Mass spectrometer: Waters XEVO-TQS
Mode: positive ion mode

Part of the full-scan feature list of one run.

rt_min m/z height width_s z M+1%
4.06 148.602 3.2e6 37 - -
4.06 198.935 3.1e6 22 - -
4.06 352.931 3.0e6 10 - -
4.06 114.085 2.8e6 22 - -
4.06 177.035 2.6e6 20 - -
4.06 178.636 2.6e6 12 - -
4.06 311.184 2.5e6 24 - -
4.06 68.744 2.3e6 12 - -
4.06 180.941 2.3e6 14 - -
4.06 239.021 2.2e6 22 - -
4.06 239.149 2.1e6 24 - -
4.10 145.465 2.3e7 14 - -
4.10 280.706 5.5e6 20 - -
4.10 353.187 4.7e6 16 - -
4.10 118.184 4.3e6 35 - -
4.10 353.251 3.8e6 8 - -
4.10 144.120 3.6e6 8 - -
4.10 353.123 3.5e6 12 - -
4.10 87.764 3.3e6 43 - -
4.10 283.395 3.0e6 18 - -
4.10 114.213 3.0e6 29 - -
4.10 177.291 2.9e6 31 - -
4.10 194.325 2.9e6 14 - -
4.10 160.706 2.8e6 27 - -
4.10 114.341 2.7e6 22 - -
4.10 194.133 2.6e6 59 - -
4.10 122.090 2.5e6 18 - -
4.10 217.185 2.5e6 18 - -
4.10 121.898 2.3e6 18 - -
4.10 113.765 2.3e6 39 - -
4.10 157.888 2.2e6 16 - -
4.10 194.389 2.0e6 18 - -
4.13 73.931 6.9e6 16 - -
4.13 74.251 6.9e6 18 - -
4.13 114.021 3.9e6 35 - -
4.13 114.277 3.8e6 10 - -
4.13 121.962 3.4e6 37 - -
4.13 160.834 3.3e6 57 - -
4.13 281.474 3.2e6 27 - -
4.13 295.753 3.1e6 22 - -
4.13 170.695 3.0e6 22 - -
4.13 161.282 2.9e6 65 - -
4.13 129.199 2.9e6 16 - -
4.13 171.528 2.8e6 53 - -
4.13 171.592 2.7e6 29 - -
4.13 87.636 2.7e6 14 - -
4.13 148.026 2.3e6 18 - -
4.13 239.085 2.3e6 16 - -
4.13 149.819 2.2e6 12 - -
4.13 218.978 2.2e6 33 - -
4.13 128.814 1.9e6 16 - -
4.16 123.243 3.0e6 96 - -
4.16 149.755 3.0e6 43 - -
4.16 222.372 2.8e6 114 - -
4.16 149.947 2.8e6 22 - -
4.16 179.212 2.7e6 33 - -
4.16 327.064 2.6e6 29 - -
4.16 149.307 2.2e6 12 - -
4.16 160.577 2.2e6 22 - -
4.16 216.801 2.0e6 27 - -
4.20 179.340 3.7e6 18 - -
4.20 281.346 3.2e6 27 - -
4.20 199.127 2.9e6 41 - -
4.20 194.773 2.1e6 14 - -
4.23 178.892 3.2e6 16 - -
4.23 118.376 2.9e6 22 - -
4.27 281.026 4.8e6 108 - -
4.30 182.478 4.2e6 14 - -
4.30 178.764 2.4e6 35 - -
4.30 195.413 2.3e6 16 - -
4.33 193.876 2.8e6 8 - -
4.33 130.928 2.7e6 18 - -
4.40 283.267 2.2e6 14 - -
4.44 178.956 3.7e6 33 - -
4.44 194.837 2.9e6 24 - -
4.44 123.307 2.5e6 18 - -
4.47 149.115 3.6e6 18 - -
4.47 149.179 3.6e6 12 - -
4.47 88.149 3.3e6 12 - -
4.47 150.331 3.1e6 14 - -
4.47 227.559 3.1e6 43 - -
4.47 176.843 2.7e6 14 - -
4.47 292.551 2.6e6 18 - -
4.47 226.150 2.4e6 10 - -
4.50 74.187 7.1e6 18 - -
4.50 88.020 4.9e6 33 - -
4.50 87.892 4.5e6 47 - -
4.50 148.730 4.2e6 16 - -
4.50 352.931 4.0e6 10 - -
4.50 73.611 3.9e6 35 - -
4.50 144.184 3.9e6 14 - -
4.50 113.829 3.9e6 24 - -
4.50 353.315 3.8e6 18 - -
4.50 117.992 3.7e6 41 - -
4.50 179.148 3.5e6 41 - -
4.50 181.902 3.4e6 14 - -
4.50 194.965 3.3e6 53 - -
4.50 353.443 3.3e6 14 - -
4.50 194.901 3.2e6 14 - -
4.50 160.706 3.0e6 10 - -
4.50 179.276 3.0e6 47 - -
4.50 147.834 2.8e6 22 - -
4.50 150.139 2.2e6 33 - -
4.54 74.379 5.7e6 33 - -
4.54 149.243 4.6e6 77 - -
4.54 170.823 4.2e6 14 - -
4.54 149.307 3.8e6 14 - -
4.54 88.341 3.8e6 10 - -
4.54 182.350 3.6e6 63 - -
4.54 87.700 3.5e6 10 - -
4.54 295.689 3.2e6 53 - -
4.54 352.995 3.0e6 39 - -
4.54 144.120 2.9e6 8 - -
4.54 147.642 2.8e6 20 - -
4.57 100.380 7.3e6 12 - -
4.57 73.675 5.6e6 12 - -
4.57 99.612 5.4e6 43 - -
4.57 100.445 4.9e6 14 - -
4.57 170.887 4.5e6 29 - -
4.57 148.923 3.9e6 90 - -
4.57 123.051 3.6e6 41 - -
4.57 74.443 3.6e6 8 - -
4.57 180.173 2.8e6 10 - -
4.61 73.803 7.0e6 14 - -
4.61 178.572 4.9e6 33 - -
4.61 227.367 4.6e6 37 - -
4.61 283.523 3.8e6 22 - -
4.61 221.924 3.7e6 51 - -
4.61 221.732 3.3e6 29 - -
4.61 149.883 3.1e6 18 - -
4.67 480.151 9.1e7 8 - -
4.67 480.279 9.1e7 8 - -
4.67 480.215 9.0e7 8 - -
4.67 480.086 8.7e7 8 - -
4.67 480.343 8.4e7 8 - -
4.67 480.022 8.1e7 8 - -
4.67 480.471 8.0e7 8 - -
4.67 479.958 7.8e7 8 - -
4.67 480.407 7.7e7 8 - -
4.67 479.894 7.7e7 8 - -
4.67 480.535 7.2e7 8 - -
4.67 479.830 6.6e7 8 - -
4.67 480.599 6.5e7 8 - -
4.67 479.766 6.2e7 8 - -
4.67 480.663 5.9e7 8 - -
4.67 480.727 5.6e7 8 - -
4.67 498.141 4.9e7 10 - -
4.67 479.702 4.5e7 6 - -
4.67 498.205 4.4e7 14 - -
4.67 480.855 4.3e7 6 - -
4.67 480.919 3.7e7 6 - -
4.67 497.821 3.3e7 14 - -
4.67 481.111 3.3e7 6 - -
4.67 480.983 3.2e7 6 - -
4.67 481.047 3.2e7 6 - -
4.67 533.162 2.9e7 10 - -
4.67 481.303 2.9e7 6 - -
4.67 481.239 2.9e7 6 - -
4.67 481.175 2.8e7 6 - -
4.67 533.482 2.6e7 10 - -
4.67 533.418 2.6e7 10 - -
4.67 533.290 2.5e7 10 - -
4.67 533.226 2.3e7 10 - -
4.67 533.034 2.3e7 10 - -
4.67 462.224 2.3e7 10 - -
4.67 481.431 2.3e7 6 - -
4.67 533.354 2.2e7 10 - -
4.67 533.546 2.1e7 10 - -
4.67 481.495 2.0e7 8 - -
4.67 532.970 1.9e7 10 - -
4.67 532.905 1.9e7 10 - -
4.67 533.610 1.8e7 10 - -
4.67 462.352 1.7e7 6 - -
4.67 532.842 1.6e7 10 - -
4.67 461.776 1.5e7 10 - -
4.71 118.248 3.0e6 53 - -
4.74 292.680 4.8e6 47 - -
4.81 161.218 7.2e6 29 - -
4.81 161.090 6.6e6 20 - -
4.81 194.325 3.7e6 8 - -
4.84 496.348 1.6e7 6 - -
4.84 73.739 5.4e6 14 - -
4.84 73.675 5.3e6 14 - -
4.84 295.497 5.1e6 24 - -
4.84 280.770 4.9e6 35 - -
4.84 280.962 3.9e6 18 - -
4.84 281.282 3.4e6 59 - -
4.88 144.248 9.3e6 12 - -
4.88 73.995 6.7e6 18 - -
4.88 171.208 5.3e6 35 - -
4.88 171.016 5.1e6 31 - -
4.88 292.615 4.5e6 18 - -
4.88 87.956 3.7e6 10 - -
4.91 99.996 8.5e6 18 - -
4.91 144.184 7.9e6 8 - -
4.91 293.512 6.0e6 31 - -
4.91 278.401 5.0e6 14 - -
4.91 327.256 4.6e6 10 - -
4.91 295.561 4.4e6 69 - -
4.91 199.191 4.3e6 45 - -
4.91 181.838 4.0e6 8 - -
4.91 117.992 3.8e6 8 - -
4.91 293.576 3.8e6 14 - -
4.91 182.350 3.5e6 14 - -
4.95 238.380 1.0e7 12 - -
4.95 73.867 8.7e6 16 - -
4.95 74.059 8.6e6 14 - -
4.95 74.123 8.5e6 14 - -
4.95 238.316 7.9e6 73 - -
4.95 178.444 7.6e6 14 - -
4.95 100.380 7.0e6 16 - -
4.95 73.803 6.4e6 14 - -
4.95 237.420 5.8e6 18 - -
4.95 236.651 5.5e6 16 - -
4.95 182.286 5.0e6 39 - -
4.95 281.026 4.6e6 29 - -
4.95 88.085 4.5e6 12 - -
4.95 236.908 4.3e6 10 - -
4.95 222.116 3.8e6 47 - -
4.95 147.642 3.6e6 8 - -
4.95 222.244 3.6e6 14 - -
4.95 323.030 3.6e6 20 - -
4.95 193.941 3.5e6 18 - -
4.95 148.026 3.2e6 33 - -
4.98 236.523 1.2e7 73 - -
4.98 228.135 1.1e7 8 - -
4.98 228.519 8.9e6 10 - -
4.98 178.380 8.7e6 35 - -
4.98 227.943 8.7e6 16 - -
4.98 228.455 8.2e6 14 - -
4.98 228.263 7.9e6 14 - -
4.98 236.587 7.5e6 14 - -
4.98 228.391 6.7e6 12 - -
4.98 295.433 6.1e6 39 - -
4.98 237.228 4.6e6 8 - -
4.98 237.036 4.6e6 8 - -
4.98 177.611 4.1e6 12 - -
4.98 194.261 4.0e6 43 - -
5.01 294.600 3.8e6 18 - -
5.05 627.913 1.4e7 20 - -
5.08 463.760 2.3e7 6 - -
5.08 464.016 2.0e7 6 - -
5.08 464.337 1.9e7 6 - -
5.08 464.145 1.9e7 8 - -
5.08 464.273 1.9e7 8 - -
5.08 464.080 1.9e7 8 - -
5.08 463.952 1.8e7 6 - -
5.08 463.824 1.8e7 8 - -
5.08 463.888 1.7e7 6 - -
5.08 464.209 1.7e7 12 - -
5.08 464.465 1.6e7 8 - -
5.08 464.529 1.2e7 8 - -
5.08 464.721 1.2e7 8 - -
5.08 780.343 9.7e6 16 - -
5.08 780.535 9.7e6 24 - -
5.08 780.087 9.0e6 20 - -
5.08 780.407 8.7e6 22 - -
5.08 628.553 7.7e6 22 - -
5.08 336.924 7.5e6 18 - -
5.08 325.079 6.8e6 29 - -
5.11 758.641 5.1e7 22 - -
5.11 758.513 5.1e7 22 - -
5.11 464.785 1.0e7 10 - -
5.11 781.943 9.9e6 24 - -
5.11 807.551 8.8e6 16 - -
5.11 784.440 8.6e6 20 - -
5.11 760.689 8.0e6 24 - -
5.11 783.672 7.6e6 12 - -
5.11 324.887 7.5e6 31 - -
5.11 292.872 6.3e6 80 - -
5.11 322.582 5.7e6 16 - -
5.15 627.209 2.0e7 20 - -
5.15 627.529 2.0e7 22 - -
5.15 627.465 1.8e7 16 - -
5.15 627.273 1.8e7 24 - -
5.15 627.657 1.8e7 20 - -
5.15 627.145 1.8e7 22 - -
5.15 627.849 1.7e7 16 - -
5.15 627.401 1.7e7 22 - -
5.15 627.593 1.6e7 20 - -
5.15 627.081 1.5e7 20 - -
5.15 627.721 1.5e7 22 - -
5.15 627.017 1.4e7 18 - -
5.15 628.041 1.4e7 22 - -
5.15 627.785 1.3e7 20 - -
5.15 627.977 1.1e7 22 - -
5.15 626.953 9.2e6 22 - -
5.15 780.151 8.5e6 20 - -
5.15 780.023 8.1e6 14 - -
5.15 628.489 8.0e6 31 - -
5.15 626.889 7.3e6 16 - -
5.15 783.608 7.2e6 27 - -
5.18 627.337 2.0e7 22 - -
5.18 782.520 1.8e7 24 - -
5.18 782.712 1.6e7 22 - -
5.18 628.105 1.4e7 22 - -
5.18 628.233 1.3e7 16 - -
5.18 628.169 1.2e7 27 - -
5.18 784.120 1.1e7 18 - -
5.18 780.215 1.0e7 14 - -
5.18 780.599 1.0e7 24 - -
5.18 182.030 1.0e7 8 - -
5.18 757.808 9.0e6 16 - -
5.18 781.879 8.8e6 27 - -
5.18 628.361 8.2e6 18 - -
5.18 781.367 7.9e6 12 - -
5.18 781.175 7.6e6 16 - -
5.18 628.617 7.5e6 18 - -
5.18 629.129 7.0e6 18 - -
5.18 783.736 6.4e6 24 - -
5.18 628.873 6.0e6 14 - -
5.18 784.568 5.8e6 12 - -
5.18 628.937 5.7e6 18 - -
5.18 337.436 5.0e6 14 - -
5.22 758.577 5.2e7 20 - -
5.22 758.769 4.4e7 18 - -
5.22 758.961 3.8e7 20 - -
5.22 757.936 2.7e7 22 - -
5.22 782.135 1.9e7 18 - -
5.22 760.113 1.9e7 20 - -
5.22 782.391 1.7e7 20 - -
5.22 782.199 1.7e7 22 - -
5.22 782.968 1.6e7 20 - -
5.22 760.177 1.6e7 22 - -
5.22 782.327 1.6e7 22 - -
5.22 782.456 1.6e7 22 - -
5.22 782.583 1.5e7 22 - -
5.22 782.840 1.3e7 22 - -
5.22 760.305 1.3e7 20 - -
5.22 782.776 1.3e7 22 - -
5.22 782.904 1.3e7 22 - -
5.22 783.224 1.3e7 22 - -
5.22 783.160 1.2e7 22 - -
5.22 783.480 1.2e7 22 - -
5.22 807.295 1.1e7 16 - -
5.22 783.352 1.1e7 18 - -
5.22 783.288 1.1e7 27 - -
5.22 805.950 1.0e7 16 - -
5.22 806.014 9.7e6 22 - -
5.22 784.312 9.7e6 20 - -
5.22 178.316 9.7e6 104 - -
5.22 781.111 9.3e6 16 - -
5.22 760.561 9.1e6 24 - -
5.22 182.094 8.9e6 14 - -
5.22 182.222 8.6e6 18 - -
5.22 784.184 7.9e6 20 - -
5.22 808.255 7.2e6 16 - -
5.25 758.449 5.7e7 20 - -
5.25 758.321 5.4e7 20 - -
5.25 758.257 5.1e7 22 - -
5.25 758.128 5.1e7 20 - -
5.25 758.192 5.1e7 20 - -
5.25 758.384 5.1e7 24 - -
5.25 759.089 5.1e7 20 - -
5.25 758.064 4.8e7 20 - -
5.25 759.217 4.8e7 20 - -
5.25 759.153 4.8e7 20 - -
5.25 759.025 4.5e7 20 - -
5.25 758.705 4.4e7 20 - -
5.25 759.281 4.3e7 18 - -
5.25 758.000 4.1e7 20 - -
5.25 758.833 4.0e7 20 - -
5.25 758.897 4.0e7 20 - -
5.25 759.345 3.5e7 20 - -
5.25 759.409 3.3e7 20 - -
5.25 759.473 3.3e7 22 - -
5.25 759.537 3.2e7 20 - -
5.25 759.601 3.1e7 20 - -
5.25 759.665 2.7e7 20 - -
5.25 759.729 2.6e7 18 - -
5.25 759.793 2.2e7 20 - -
5.25 759.921 2.0e7 20 - -
5.25 759.857 1.9e7 20 - -
5.25 760.241 1.9e7 16 - -
5.25 760.049 1.8e7 20 - -
5.25 757.872 1.8e7 22 - -
5.25 806.270 1.7e7 31 - -
5.25 759.985 1.6e7 22 - -
5.25 782.007 1.6e7 20 - -
5.25 782.263 1.5e7 22 - -
5.25 783.096 1.4e7 20 - -
5.25 782.647 1.4e7 22 - -
5.25 806.078 1.4e7 12 - -
5.25 783.032 1.4e7 22 - -
5.25 760.369 1.3e7 20 - -
5.25 806.142 1.2e7 20 - -
5.25 807.038 1.2e7 16 - -
5.25 760.497 1.2e7 22 - -
5.25 807.230 1.1e7 16 - -
5.25 806.718 1.1e7 16 - -
5.25 760.433 1.0e7 20 - -
5.25 784.248 9.5e6 24 - -
5.25 806.846 9.5e6 14 - -
5.25 806.974 8.8e6 20 - -
5.25 764.594 8.6e6 29 - -
5.25 808.319 8.4e6 10 - -
5.25 764.018 8.0e6 29 - -
5.25 324.951 7.7e6 29 - -
5.25 783.800 7.5e6 18 - -
5.25 808.383 7.4e6 10 - -
